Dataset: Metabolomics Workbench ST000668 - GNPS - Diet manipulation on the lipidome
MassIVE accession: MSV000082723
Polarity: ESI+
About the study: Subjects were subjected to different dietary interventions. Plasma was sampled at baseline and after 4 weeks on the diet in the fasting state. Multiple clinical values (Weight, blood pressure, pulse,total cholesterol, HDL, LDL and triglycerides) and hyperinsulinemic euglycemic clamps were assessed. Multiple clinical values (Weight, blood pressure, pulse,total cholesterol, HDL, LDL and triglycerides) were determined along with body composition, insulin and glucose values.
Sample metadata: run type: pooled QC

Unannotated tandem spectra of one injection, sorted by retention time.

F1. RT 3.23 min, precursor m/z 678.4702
m/e Abundance
184.0721 20
219.1729 8
220.1780 8
329.2418 43
339.2503 16
367.2816 8
598.4019 14
599.3982 6
599.4622 24
618.3322 27
618.4786 6
619.3335 16
619.4886 100
673.5311 17
678.4651 64

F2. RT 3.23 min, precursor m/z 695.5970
m/e Abundance
184.0725 32
219.1747 4
329.2415 35
339.2485 9
351.3078 81
367.2798 7
598.4027 15
599.4035 6
599.4666 23
618.3269 23
619.3260 11
619.4871 100
673.5306 15
678.4680 78
695.5963 23

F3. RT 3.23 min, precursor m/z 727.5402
m/e Abundance
184.0717 11
327.2207 9
329.2418 18
339.2527 6
341.2370 9
345.2310 5
351.3072 100
359.2480 4
383.2466 6
443.2672 22
598.4078 10
599.4045 7
599.4631 18
607.4932 22
618.3271 13
619.3291 10
619.4888 67
667.5181 92
673.5324 10
678.4681 52
695.3663 7
695.5937 22
727.5330 11

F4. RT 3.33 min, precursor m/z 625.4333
m/e Abundance
219.1758 5
250.1775 7
367.2816 30
384.1930 4
391.2829 5
408.3084 5
602.3543 100
602.4814 23
625.4297 73

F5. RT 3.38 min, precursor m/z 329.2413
m/e Abundance
116.1161 28
161.0972 7
284.2955 100

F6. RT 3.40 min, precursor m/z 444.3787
m/e Abundance
59.0630 100
161.0376 6
173.1299 6
179.0483 7
191.1416 6
209.1551 7
228.1964 15
244.1872 6
245.1696 7
276.2459 6
284.2946 40
315.1800 5
328.2244 5
329.2425 90
329.2898 10
341.2372 7
342.2415 36
359.2495 7
360.2565 10
383.2585 6
384.2950 6
402.2569 5
431.1740 18
431.2389 20
431.3260 9
431.3535 34
431.3824 54
444.3786 50

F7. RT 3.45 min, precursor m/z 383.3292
m/e Abundance
130.9310 5
149.0230 19
191.0730 5
209.0813 6
341.2350 15
356.2917 100
359.2519 14
383.3270 78

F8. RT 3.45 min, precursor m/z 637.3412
m/e Abundance
165.0297 6
209.0802 4
297.1234 4
337.0207 5
341.2375 9
353.1833 21
356.2906 54
359.2477 9
383.2504 10
383.2770 8
383.3290 100
393.0845 6
525.2162 8
581.2396 7
581.2719 22

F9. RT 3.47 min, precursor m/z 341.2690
m/e Abundance
71.0877 4
99.0080 13
117.0183 20
149.0238 8
157.0809 5
177.0441 5
195.0155 6
219.0569 6
229.1410 6
237.0625 10
237.1013 7
279.0892 11
279.1548 7
284.2350 13
284.2947 100
317.2799 6
334.3079 6

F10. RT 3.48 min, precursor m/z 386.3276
m/e Abundance
149.0174 8
195.0161 12
195.0553 4
219.0540 11
219.0915 8
229.1432 7
236.1287 5
237.0618 7
261.0958 5
279.0919 33
284.2393 9
284.2932 100
334.3049 10
341.0858 4
341.0957 6
341.2645 6
386.3237 7

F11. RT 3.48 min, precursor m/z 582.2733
m/e Abundance
195.0490 4
219.0553 6
219.0656 5
223.0582 7
279.0928 15
284.1135 5
284.2318 17
284.2944 100
334.3030 7
341.0930 11
341.2633 10
386.3253 14
425.3233 85
509.1830 28
565.2420 57
565.2698 8
582.2709 8

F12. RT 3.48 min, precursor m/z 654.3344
m/e Abundance
284.2942 13
425.3228 8
565.2440 10
581.2675 7
637.3205 100
654.3283 27

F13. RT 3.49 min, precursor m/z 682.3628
m/e Abundance
565.2441 5
581.2759 9
637.3185 100
654.3309 13
654.3694 4
659.2979 21
682.3632 21

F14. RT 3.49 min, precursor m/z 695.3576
m/e Abundance
59.0625 6
565.2493 5
581.2750 6
637.3170 100
654.3403 16
659.2861 15
682.3660 20
682.3978 8
695.3628 22

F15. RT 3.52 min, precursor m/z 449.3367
m/e Abundance
59.0626 64
149.0231 97
167.0328 14
191.0706 10
209.0789 7
279.1587 17
301.1409 10
363.2570 13
391.2852 68
413.2657 100
436.3395 55
449.3321 9

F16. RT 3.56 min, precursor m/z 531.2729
m/e Abundance
119.0848 100
133.0641 31
135.0809 5
149.0231 45
150.0257 45
151.0276 28
167.0313 9
168.0362 13
169.0378 6
191.0681 4
193.0731 5
209.0800 9
210.0849 6
263.1284 7
281.1603 8
348.3234 6
393.1881 4
393.2899 26
397.1983 7
411.1802 8
529.5682 5
531.2719 60

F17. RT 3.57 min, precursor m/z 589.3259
m/e Abundance
59.0624 55
133.0659 9
149.0217 6
150.0273 7
151.0248 4
192.0709 5
209.0784 5
210.0826 5
211.0819 5
263.1286 5
280.1613 5
281.1625 4
393.2918 19
397.2076 8
531.2712 100
531.3939 5
531.4292 12
554.4249 6
589.3255 71

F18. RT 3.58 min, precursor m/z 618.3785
m/e Abundance
88.1123 11
209.0788 4
393.2917 10
397.2010 7
531.2727 61
572.3145 5
573.3262 4
589.3252 100
589.4643 15
589.4954 6
618.3737 51

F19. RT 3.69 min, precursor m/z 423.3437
m/e Abundance
157.1026 6
310.3106 17
332.2929 17
383.3008 45
383.3302 100
423.3450 87

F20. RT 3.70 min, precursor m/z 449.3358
m/e Abundance
59.0624 100
149.0228 90
167.0334 17
279.1572 16
310.3120 4
332.2933 4
383.3231 34
391.2839 90
423.3425 55
436.3407 93
449.3362 33

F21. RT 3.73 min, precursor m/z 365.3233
m/e Abundance
279.0916 7
298.3091 100
341.3053 11
365.3239 13

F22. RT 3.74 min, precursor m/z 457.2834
m/e Abundance
267.2688 5
298.3103 16
341.3034 25
359.3141 13
365.3210 6
381.2953 100
457.2794 4

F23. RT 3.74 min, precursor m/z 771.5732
m/e Abundance
298.3102 15
341.2382 6
341.3049 22
359.3137 15
365.3249 5
381.2969 100
413.2653 52
457.2836 6
541.1550 5
597.2147 7
653.2761 27
771.5701 10

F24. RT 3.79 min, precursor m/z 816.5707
m/e Abundance
184.0726 17
312.3261 5
780.5440 3
798.5582 23
816.5720 100

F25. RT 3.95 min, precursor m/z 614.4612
m/e Abundance
177.0897 13
301.1403 6
381.2947 9
413.2654 100
449.3383 6
478.3910 43
614.4625 14

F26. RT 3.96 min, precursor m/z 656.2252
m/e Abundance
177.0905 22
301.1385 5
371.1084 4
381.2946 12
413.2655 100
415.2379 4
449.3390 7
478.3858 46
614.4597 36
656.2222 62

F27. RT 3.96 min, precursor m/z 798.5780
m/e Abundance
149.0225 23
167.0333 9
184.0727 38
279.1583 7
391.2832 83
413.2646 33
478.3875 15
614.4625 13
656.2255 43
780.5504 100

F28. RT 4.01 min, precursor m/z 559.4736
m/e Abundance
165.0306 16
183.0406 23
229.0009 59
361.1003 5
379.1071 14
417.1571 26
435.1676 95
477.2148 54
477.3058 4
477.3348 8
477.3926 28
541.4576 8
559.4687 100

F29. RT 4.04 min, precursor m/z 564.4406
m/e Abundance
312.3257 100
526.4446 10
564.4363 55

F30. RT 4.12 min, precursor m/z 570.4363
m/e Abundance
133.0629 4
177.0905 42
478.3864 100
517.4559 5
553.4816 7
570.4365 33

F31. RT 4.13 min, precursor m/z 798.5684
m/e Abundance
149.0228 7
184.0728 25
391.2832 42
478.3870 4
780.5507 100
798.5605 82

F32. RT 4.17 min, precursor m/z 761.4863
m/e Abundance
184.0727 22
219.1739 68
326.3415 22
743.5400 9
756.5508 100
761.4822 58

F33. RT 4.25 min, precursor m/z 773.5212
m/e Abundance
184.0720 3
219.1735 58
728.4598 9
745.4865 64
755.5378 7
773.5182 100

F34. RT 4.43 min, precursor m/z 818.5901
m/e Abundance
184.0728 24
647.5093 25
800.5764 18
818.5878 100

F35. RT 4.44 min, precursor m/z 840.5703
m/e Abundance
184.0726 11
647.5089 6
781.4987 5
800.5768 20
818.5878 100
840.5711 46

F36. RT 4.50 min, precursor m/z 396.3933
m/e Abundance
59.0625 32
303.3051 9
312.3236 5
321.3136 14
338.3409 100

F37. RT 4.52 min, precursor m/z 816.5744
m/e Abundance
184.0724 13
360.3242 11
613.4786 14
737.4686 18
756.5507 12
778.5387 15
796.5446 100
816.5693 43

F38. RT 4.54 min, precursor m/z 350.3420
m/e Abundance
136.1171 5
137.1263 5
154.1229 6
305.3160 5
321.3137 36
322.3377 4
323.3187 15
340.3476 100
350.3387 27

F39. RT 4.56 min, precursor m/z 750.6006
m/e Abundance
321.3141 4
338.3408 30
383.3296 7
383.3977 18
413.2656 100
750.5992 12

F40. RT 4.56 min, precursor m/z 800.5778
m/e Abundance
184.0727 24
413.2653 30
750.5969 5
782.5663 100
800.5764 52

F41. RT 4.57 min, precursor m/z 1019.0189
m/e Abundance
184.0731 15
344.3496 20
413.2652 4
681.6812 11
782.5656 100
800.5748 45

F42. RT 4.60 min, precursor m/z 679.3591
m/e Abundance
59.0628 15
184.0725 35
621.3067 18
673.5245 95
679.3609 100

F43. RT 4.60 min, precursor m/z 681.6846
m/e Abundance
344.3494 89
621.3068 25
673.5245 41
679.3599 100
681.6804 20

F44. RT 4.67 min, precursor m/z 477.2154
m/e Abundance
215.1431 7
223.0512 7
271.2057 9
279.1141 14
303.3044 10
305.0335 6
321.3153 16
335.1769 30
338.3409 100
360.3235 54
361.0945 16
417.1588 43

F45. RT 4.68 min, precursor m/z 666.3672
m/e Abundance
509.1843 8
565.2460 6
621.3088 81
643.2908 49
666.3663 100

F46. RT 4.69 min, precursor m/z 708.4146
m/e Abundance
88.1140 19
303.3062 1
321.3142 2
338.3422 16
509.1867 2
565.2430 1
621.3093 17
643.2910 2
666.3666 12
675.5334 2
675.6715 6
708.4136 100

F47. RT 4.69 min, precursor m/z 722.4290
m/e Abundance
102.1287 11
338.3411 4
621.3061 16
666.3679 6
708.4135 100
722.4272 41

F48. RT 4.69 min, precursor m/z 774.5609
m/e Abundance
184.0738 26
621.3098 7
708.4133 31
722.4291 20
756.5529 100
774.5610 91

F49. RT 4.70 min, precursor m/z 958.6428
m/e Abundance
509.1844 7
565.2468 10
621.3076 100
806.5662 11
822.5632 4
824.5764 8
958.6412 70

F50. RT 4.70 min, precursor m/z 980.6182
m/e Abundance
509.1840 13
565.2474 13
621.3098 100
643.2916 64
958.6434 28
980.6255 27

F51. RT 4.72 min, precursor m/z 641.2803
m/e Abundance
511.1896 8
512.1923 11
567.2499 5
568.2556 12
623.3143 7
624.3188 100
